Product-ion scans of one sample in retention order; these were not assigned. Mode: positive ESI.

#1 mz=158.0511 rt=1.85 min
75.0101 (27), 82.9803 (25), 84.0149 (59), 90.0148 (11), 93.0197 (100), 99.0190 (15), 112.0277 (41), 112.9910 (27), 131.0018 (38), 149.0119 (18)

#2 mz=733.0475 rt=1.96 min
115.0350 (14), 130.9999 (14), 149.0126 (7), 167.0199 (5), 377.0146 (11), 602.0226 (7), 622.0256 (37), 623.0302 (4), 644.0117 (100), 645.0143 (10)

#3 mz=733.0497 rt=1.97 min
115.0359 (8), 131.0004 (10), 149.0100 (6), 377.0184 (15), 386.0230 (4), 602.0208 (5), 622.0266 (34), 623.0245 (6), 644.0109 (100), 645.0178 (12)

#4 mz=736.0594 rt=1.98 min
115.0362 (9), 131.0005 (7), 149.0110 (4), 377.0197 (8), 602.0224 (2), 622.0280 (18), 623.0378 (2), 644.0106 (100), 645.0140 (13), 646.0108 (3)

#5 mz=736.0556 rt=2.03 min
115.0365 (10), 131.0016 (8), 149.0107 (4), 377.0150 (8), 602.0295 (3), 622.0286 (20), 623.0359 (4), 644.0117 (100), 645.0132 (13), 646.0109 (2)

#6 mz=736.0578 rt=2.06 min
115.0361 (10), 131.0020 (6), 149.0105 (5), 377.0148 (9), 602.0225 (2), 622.0305 (19), 623.0349 (4), 644.0112 (100), 645.0140 (14), 646.0165 (3)

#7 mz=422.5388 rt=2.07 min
98.9764 (7), 112.9898 (14), 131.0006 (100), 149.0121 (44), 167.0229 (7), 287.9474 (5), 289.9416 (6), 393.9722 (5), 413.9778 (7), 415.9720 (6)

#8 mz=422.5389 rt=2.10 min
100.9895 (8), 112.9904 (18), 131.0006 (100), 149.0112 (53), 167.0206 (14), 261.1231 (15), 331.9563 (9), 393.9692 (16), 413.9812 (9), 415.9752 (11)

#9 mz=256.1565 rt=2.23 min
98.9747 (6), 112.9906 (8), 130.0639 (7), 131.0009 (100), 132.0789 (8), 149.0113 (58), 166.9778 (19), 167.0206 (12), 184.9874 (10), 187.0813 (5)

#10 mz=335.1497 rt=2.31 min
106.0285 (7), 131.0008 (36), 149.0123 (22), 151.0068 (37), 169.0171 (13), 199.0859 (100), 200.0904 (14), 244.9926 (8), 292.1081 (10), 335.1508 (6)

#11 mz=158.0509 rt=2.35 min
75.0093 (55), 82.9805 (39), 84.0151 (100), 93.0195 (75), 99.0195 (20), 103.0222 (20), 112.0269 (56), 112.9902 (50), 131.0007 (51), 149.0110 (25)

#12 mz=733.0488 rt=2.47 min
115.0350 (9), 130.9995 (12), 149.0126 (11), 377.0176 (18), 386.0242 (3), 602.0179 (3), 622.0275 (35), 623.0362 (6), 644.0112 (100), 645.0159 (8)

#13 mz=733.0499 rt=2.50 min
115.0360 (10), 131.0013 (14), 149.0118 (12), 377.0182 (20), 386.0169 (3), 602.0276 (4), 622.0287 (39), 623.0286 (8), 644.0112 (100), 645.0129 (7)

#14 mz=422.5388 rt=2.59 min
98.9744 (10), 112.9909 (17), 131.0006 (100), 149.0120 (56), 167.0217 (15), 289.9426 (5), 331.9538 (7), 393.9710 (12), 413.9737 (8), 415.9699 (5)

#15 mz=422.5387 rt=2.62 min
98.9755 (7), 112.9899 (13), 131.0009 (100), 149.0107 (52), 150.0141 (6), 167.0225 (10), 289.9385 (6), 331.9507 (9), 351.9587 (7), 393.9651 (8)

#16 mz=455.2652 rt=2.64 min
107.0481 (8), 131.0017 (2), 173.1077 (3), 212.1059 (3), 243.1478 (100), 244.1514 (18), 319.2010 (19), 320.2039 (5), 379.2117 (6), 455.2655 (3)

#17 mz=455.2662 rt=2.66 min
107.0480 (8), 131.0031 (13), 149.0133 (9), 171.0926 (6), 243.1469 (100), 244.1506 (20), 319.2006 (16), 379.2087 (5), 381.1696 (6), 455.2596 (8)

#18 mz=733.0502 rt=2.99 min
115.0361 (10), 130.9999 (20), 149.0106 (6), 167.0240 (4), 377.0154 (28), 602.0273 (4), 622.0287 (56), 623.0272 (6), 644.0124 (100), 645.0172 (13)

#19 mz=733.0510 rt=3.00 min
115.0360 (16), 131.0001 (31), 149.0112 (14), 167.0218 (6), 377.0172 (23), 602.0186 (5), 622.0287 (58), 623.0266 (9), 644.0095 (100), 645.0165 (10)

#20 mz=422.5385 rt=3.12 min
98.9746 (11), 112.9888 (13), 131.0003 (100), 149.0117 (63), 167.0214 (14), 331.9528 (8), 333.9479 (7), 351.9614 (7), 393.9740 (10), 415.9713 (11)

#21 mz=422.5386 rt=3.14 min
98.9751 (9), 112.9904 (14), 116.9844 (6), 131.0002 (100), 134.9951 (6), 149.0116 (60), 167.0214 (14), 393.9696 (8), 413.9755 (7), 415.9685 (7)

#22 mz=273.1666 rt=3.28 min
130.9999 (10), 132.9987 (5), 149.0081 (6), 153.0042 (5), 164.9853 (9), 171.0896 (7), 173.1063 (6), 182.9512 (17), 199.0925 (5), 273.1671 (100)

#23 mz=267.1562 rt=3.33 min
98.9762 (6), 100.9924 (5), 112.9898 (13), 131.0009 (100), 149.0113 (57), 156.0678 (4), 167.0222 (19), 177.0059 (31), 195.0163 (16), 267.1565 (17)

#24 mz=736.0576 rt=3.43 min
115.0358 (13), 131.0009 (16), 149.0095 (8), 167.0203 (4), 377.0172 (17), 602.0220 (6), 622.0287 (44), 623.0369 (6), 644.0106 (100), 645.0136 (12)

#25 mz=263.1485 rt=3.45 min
69.0343 (6), 98.9757 (3), 112.9909 (3), 113.0589 (100), 114.0639 (4), 131.0019 (27), 134.9948 (3), 149.0112 (28), 167.0213 (6), 263.1487 (6)

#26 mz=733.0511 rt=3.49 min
115.0350 (14), 131.0012 (23), 149.0116 (12), 377.0168 (30), 386.0211 (4), 602.0197 (7), 622.0298 (62), 623.0294 (8), 644.0101 (100), 645.0129 (10)

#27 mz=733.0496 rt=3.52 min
115.0365 (11), 131.0014 (26), 149.0118 (14), 377.0171 (24), 602.0292 (4), 622.0276 (42), 623.0299 (8), 641.4977 (2), 644.0113 (100), 645.0136 (11)

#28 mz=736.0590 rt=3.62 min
115.0359 (12), 131.0011 (20), 149.0107 (12), 377.0177 (22), 602.0201 (5), 622.0273 (56), 623.0308 (7), 644.0115 (100), 645.0162 (13), 646.0141 (4)

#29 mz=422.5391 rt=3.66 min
58.9613 (5), 98.9746 (8), 100.9914 (5), 112.9906 (12), 131.0006 (100), 149.0122 (53), 167.0214 (15), 331.9550 (9), 393.9695 (13), 413.9758 (8)

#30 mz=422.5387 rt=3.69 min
98.9747 (9), 112.9908 (15), 131.0015 (100), 149.0113 (55), 167.0237 (7), 289.9406 (4), 331.9550 (6), 351.9565 (6), 393.9664 (9), 413.9742 (6)

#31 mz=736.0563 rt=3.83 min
115.0361 (9), 131.0003 (12), 149.0096 (6), 167.0219 (3), 377.0158 (14), 602.0208 (7), 622.0280 (40), 623.0301 (8), 644.0106 (100), 645.0164 (12)

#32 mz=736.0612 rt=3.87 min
115.0357 (19), 131.0004 (17), 149.0114 (11), 377.0177 (19), 602.0296 (4), 622.0306 (45), 623.0303 (5), 644.0102 (100), 645.0132 (13), 646.0136 (3)

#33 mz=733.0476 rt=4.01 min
115.0350 (16), 131.0008 (28), 149.0107 (11), 167.0212 (5), 377.0151 (27), 602.0168 (8), 622.0303 (61), 623.0308 (10), 644.0116 (100), 645.0135 (8)

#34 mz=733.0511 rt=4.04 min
115.0359 (15), 131.0001 (23), 149.0101 (16), 167.0213 (3), 377.0156 (28), 602.0229 (7), 622.0272 (55), 623.0302 (10), 644.0106 (100), 645.0151 (9)

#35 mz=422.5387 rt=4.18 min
98.9746 (6), 100.9908 (7), 112.9893 (12), 131.0009 (100), 149.0106 (54), 167.0196 (10), 331.9539 (8), 393.9666 (8), 413.9785 (8), 415.9735 (5)

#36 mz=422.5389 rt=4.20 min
98.9750 (7), 112.9902 (13), 131.0003 (100), 149.0116 (58), 167.0232 (12), 331.9530 (7), 377.0181 (6), 393.9735 (13), 413.9791 (8), 415.9727 (9)

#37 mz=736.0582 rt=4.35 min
115.0363 (10), 131.0002 (14), 149.0111 (10), 151.0052 (2), 377.0161 (9), 602.0231 (4), 622.0305 (33), 623.0325 (8), 644.0092 (100), 645.0150 (16)

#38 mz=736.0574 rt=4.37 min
115.0350 (14), 131.0008 (16), 149.0131 (13), 167.0214 (4), 377.0149 (13), 602.0198 (4), 622.0308 (42), 623.0300 (5), 644.0120 (100), 645.0126 (12)

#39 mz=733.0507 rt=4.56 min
115.0357 (18), 131.0010 (20), 149.0112 (21), 377.0171 (23), 378.0139 (5), 602.0226 (5), 622.0291 (82), 623.0384 (14), 644.0097 (100), 645.0130 (15)

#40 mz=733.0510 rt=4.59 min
115.0360 (9), 131.0009 (28), 149.0115 (20), 377.0150 (23), 602.0249 (10), 622.0302 (66), 623.0360 (8), 640.9963 (3), 644.0103 (100), 645.0181 (13)

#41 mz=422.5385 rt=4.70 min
98.9768 (5), 112.9906 (12), 116.9857 (5), 131.0008 (100), 149.0105 (57), 167.0220 (7), 331.9514 (10), 351.9626 (5), 393.9681 (9), 413.9722 (8)

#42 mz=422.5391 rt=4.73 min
56.9649 (6), 98.9737 (8), 112.9897 (10), 131.0006 (100), 149.0114 (50), 167.0213 (9), 331.9578 (8), 393.9736 (10), 413.9775 (7), 415.9747 (7)

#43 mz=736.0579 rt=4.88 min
115.0357 (8), 130.9999 (13), 149.0127 (12), 167.0241 (4), 377.0174 (14), 602.0176 (4), 622.0293 (34), 623.0344 (6), 644.0103 (100), 645.0148 (17)

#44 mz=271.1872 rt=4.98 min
98.9761 (6), 118.9995 (5), 131.0011 (100), 149.0116 (55), 167.0228 (8), 177.0062 (40), 271.1855 (23)

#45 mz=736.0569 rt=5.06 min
115.0351 (6), 130.9988 (8), 149.0119 (8), 377.0141 (10), 602.0229 (2), 622.0303 (20), 623.0378 (5), 640.9970 (3), 644.0105 (100), 645.0118 (9)

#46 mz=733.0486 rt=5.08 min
115.0353 (7), 131.0004 (15), 149.0103 (12), 151.0120 (5), 377.0204 (15), 602.0255 (5), 622.0270 (39), 623.0330 (7), 644.0096 (100), 645.0137 (7)

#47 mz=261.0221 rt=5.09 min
98.9744 (4), 112.9903 (12), 131.0008 (100), 132.0026 (5), 149.0111 (60), 166.9754 (7), 167.0230 (10), 168.9750 (2), 184.9874 (5), 223.0465 (4)

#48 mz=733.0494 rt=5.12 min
115.0364 (10), 131.0020 (22), 149.0147 (7), 151.0077 (7), 167.0215 (4), 377.0161 (17), 622.0304 (39), 623.0346 (8), 644.0118 (100), 645.0143 (10)

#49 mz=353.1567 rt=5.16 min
130.9999 (12), 149.0110 (9), 166.9786 (6), 168.9749 (2), 184.9848 (2), 186.9825 (2), 223.0491 (14), 259.0236 (2), 267.1198 (2), 353.1561 (100)

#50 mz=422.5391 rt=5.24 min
98.9748 (10), 100.9900 (8), 112.9889 (12), 131.0001 (100), 149.0107 (62), 167.0205 (16), 331.9531 (8), 351.9550 (6), 377.0193 (8), 393.9720 (12)

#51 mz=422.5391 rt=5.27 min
58.9625 (5), 98.9754 (9), 100.9901 (6), 112.9912 (14), 131.0012 (100), 149.0110 (58), 150.0125 (6), 167.0229 (14), 331.9546 (9), 393.9676 (8)

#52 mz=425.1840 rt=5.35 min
98.9742 (7), 112.9908 (9), 131.0004 (100), 149.0113 (54), 167.0211 (15), 313.0935 (6), 331.9535 (6), 373.9624 (6), 393.9681 (15), 415.9732 (6)

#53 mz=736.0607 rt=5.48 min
115.0374 (9), 130.9987 (13), 149.0116 (7), 151.0089 (4), 377.0154 (10), 602.0261 (4), 622.0254 (22), 623.0321 (4), 644.0106 (100), 645.0131 (16)

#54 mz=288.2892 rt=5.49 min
88.0767 (5), 106.0850 (28), 131.0013 (34), 149.0136 (18), 151.0073 (7), 193.9973 (9), 288.2901 (100)

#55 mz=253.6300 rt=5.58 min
131.0081 (24), 209.1046 (37), 217.1123 (100), 247.0726 (22)

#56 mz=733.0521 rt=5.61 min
115.0357 (17), 131.0002 (30), 149.0113 (32), 167.0218 (10), 184.0731 (10), 377.0147 (27), 622.0292 (51), 623.0339 (10), 644.0113 (100), 645.0135 (14)

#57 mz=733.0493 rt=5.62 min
115.0369 (10), 131.0019 (21), 149.0115 (11), 151.0043 (6), 184.0722 (11), 377.0137 (15), 622.0306 (36), 623.0234 (6), 644.0085 (100), 645.0127 (12)

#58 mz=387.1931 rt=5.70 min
131.0008 (5), 149.0108 (12), 175.0155 (100), 193.0218 (5), 231.0794 (10), 275.0640 (13), 276.8873 (6), 331.1306 (39), 332.1334 (10)

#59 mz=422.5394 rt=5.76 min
112.9900 (15), 131.0004 (100), 132.0027 (8), 149.0113 (71), 167.0219 (11), 289.9424 (7), 331.9524 (10), 353.9555 (6), 393.9717 (11), 413.9767 (9)

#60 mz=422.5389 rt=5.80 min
58.9610 (6), 98.9753 (10), 112.9916 (19), 131.0009 (100), 149.0114 (56), 167.0207 (13), 331.9547 (9), 351.9606 (6), 393.9710 (7), 413.9777 (7)

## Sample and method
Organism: Mus musculus
Mass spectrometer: maXis
Study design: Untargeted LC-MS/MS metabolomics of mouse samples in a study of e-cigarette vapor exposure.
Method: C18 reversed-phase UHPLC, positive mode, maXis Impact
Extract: methanol
Project: SEED - - E-cig
